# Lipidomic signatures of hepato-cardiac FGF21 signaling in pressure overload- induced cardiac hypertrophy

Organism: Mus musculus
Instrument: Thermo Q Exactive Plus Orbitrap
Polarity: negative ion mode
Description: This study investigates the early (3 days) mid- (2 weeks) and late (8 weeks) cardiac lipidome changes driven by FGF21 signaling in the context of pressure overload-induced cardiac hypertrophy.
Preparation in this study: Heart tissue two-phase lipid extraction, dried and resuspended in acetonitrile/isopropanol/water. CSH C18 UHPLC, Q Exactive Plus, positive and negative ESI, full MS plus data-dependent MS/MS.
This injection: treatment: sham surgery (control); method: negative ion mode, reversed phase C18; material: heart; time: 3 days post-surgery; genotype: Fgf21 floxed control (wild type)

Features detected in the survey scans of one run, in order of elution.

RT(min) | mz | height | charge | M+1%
8.35 | 541.031 | 6.6e4 | - | -
8.37 | 897.460 | 2.4e5 | 1 | 51
8.37 | 215.845 | 1.3e5 | - | -
8.37 | 479.034 | 7.8e4 | - | -
8.37 | 301.956 | 7.1e4 | - | -
8.37 | 331.003 | 6.3e4 | - | -
8.38 | 193.926 | 3.3e5 | - | -
8.38 | 864.450 | 1.6e5 | - | -
8.38 | 804.556 | 8.3e4 | 1 | 60
8.38 | 300.992 | 7.8e4 | - | -
8.38 | 287.904 | 6.8e4 | - | -
8.38 | 527.015 | 6.8e4 | - | -
8.38 | 615.046 | 6.4e4 | - | -
8.39 | 913.454 | 2.8e5 | 1 | 56
8.39 | 339.009 | 1.1e5 | - | -
8.39 | 230.988 | 6.9e4 | - | -
8.39 | 367.020 | 6.4e4 | - | -
8.40 | 342.856 | 2.6e5 | - | -
8.40 | 220.887 | 1.6e5 | - | -
8.40 | 397.012 | 7.3e4 | - | -
8.41 | 752.525 | 1.3e5 | 1 | 41
8.41 | 262.995 | 8.3e4 | - | -
8.41 | 511.040 | 7.5e4 | - | -
8.41 | 353.005 | 7.4e4 | - | -
8.41 | 336.994 | 7.0e4 | - | -
8.43 | 222.999 | 1.0e5 | - | -
8.43 | 187.106 | 7.2e4 | - | -
8.43 | 499.021 | 6.2e4 | - | -
8.44 | 247.000 | 1.2e5 | - | -
8.44 | 473.283 | 1.0e5 | - | -
8.44 | 865.453 | 8.7e4 | - | -
8.44 | 245.004 | 8.3e4 | - | -
8.44 | 332.827 | 6.9e4 | - | -
8.44 | 401.042 | 6.6e4 | - | -
8.45 | 841.607 | 9.9e4 | - | -
8.45 | 447.028 | 8.8e4 | - | -
8.45 | 303.008 | 6.6e4 | - | -
8.45 | 204.989 | 6.5e4 | - | -
8.46 | 192.988 | 8.8e4 | - | -
8.46 | 206.988 | 8.0e4 | - | -
8.46 | 162.998 | 7.1e4 | - | -
8.46 | 238.995 | 6.4e4 | - | -
8.47 | 1207.770 | 1.3e5 | 1 | 89
8.47 | 341.004 | 1.2e5 | - | -
8.47 | 826.562 | 1.2e5 | - | -
8.47 | 200.118 | 1.1e5 | - | -
8.47 | 185.002 | 6.5e4 | - | -
8.48 | 187.977 | 1.1e5 | - | -
8.48 | 217.009 | 6.2e4 | - | -
8.49 | 341.858 | 1.7e5 | - | -
8.49 | 222.884 | 1.1e5 | - | -
8.49 | 308.998 | 9.1e4 | - | -
8.49 | 265.011 | 8.6e4 | - | -
8.49 | 194.988 | 6.7e4 | - | -
8.50 | 205.009 | 8.1e4 | - | -
8.50 | 267.007 | 7.8e4 | - | -
8.50 | 321.018 | 7.1e4 | - | -
8.50 | 483.009 | 6.8e4 | - | -
8.50 | 220.984 | 6.5e4 | - | -
8.50 | 569.024 | 6.3e4 | - | -
8.50 | 763.541 | 6.3e4 | - | -
8.51 | 355.020 | 1.6e5 | - | -
8.51 | 226.994 | 1.2e5 | - | -
8.51 | 875.567 | 1.1e5 | 1 | 48
8.51 | 469.030 | 1.0e5 | - | -
8.51 | 180.988 | 9.4e4 | - | -
8.51 | 186.998 | 9.2e4 | - | -
8.51 | 301.012 | 8.1e4 | - | -
8.51 | 235.000 | 7.9e4 | - | -
8.51 | 369.036 | 7.7e4 | - | -
8.51 | 358.996 | 7.0e4 | - | -
8.51 | 154.991 | 6.7e4 | - | -
8.52 | 340.860 | 1.0e5 | - | -
8.52 | 230.988 | 9.2e4 | - | -
8.52 | 214.993 | 8.3e4 | - | -
8.52 | 529.031 | 8.2e4 | - | -
8.52 | 547.022 | 6.8e4 | - | -
8.52 | 565.049 | 6.6e4 | - | -
8.54 | 297.163 | 8.7e4 | - | -
8.54 | 551.034 | 7.5e4 | - | -
8.54 | 583.040 | 7.1e4 | - | -
8.55 | 842.592 | 1.8e5 | 1 | 58
8.55 | 419.033 | 9.1e4 | - | -
8.55 | 487.021 | 9.0e4 | - | -
8.55 | 391.003 | 8.1e4 | - | -
8.55 | 449.024 | 7.8e4 | - | -
8.55 | 369.000 | 7.7e4 | - | -
8.55 | 397.031 | 7.4e4 | - | -
8.55 | 255.026 | 7.4e4 | - | -
8.55 | 389.006 | 7.4e4 | - | -
8.55 | 427.021 | 7.3e4 | - | -
8.55 | 595.023 | 7.2e4 | - | -
8.56 | 501.036 | 7.4e4 | - | -
8.56 | 207.005 | 6.7e4 | - | -
8.57 | 623.034 | 7.2e4 | - | -
8.58 | 257.005 | 9.0e4 | - | -
8.58 | 591.028 | 7.6e4 | - | -
8.58 | 523.040 | 7.5e4 | - | -
8.58 | 515.052 | 6.9e4 | - | -
8.58 | 463.040 | 6.5e4 | - | -
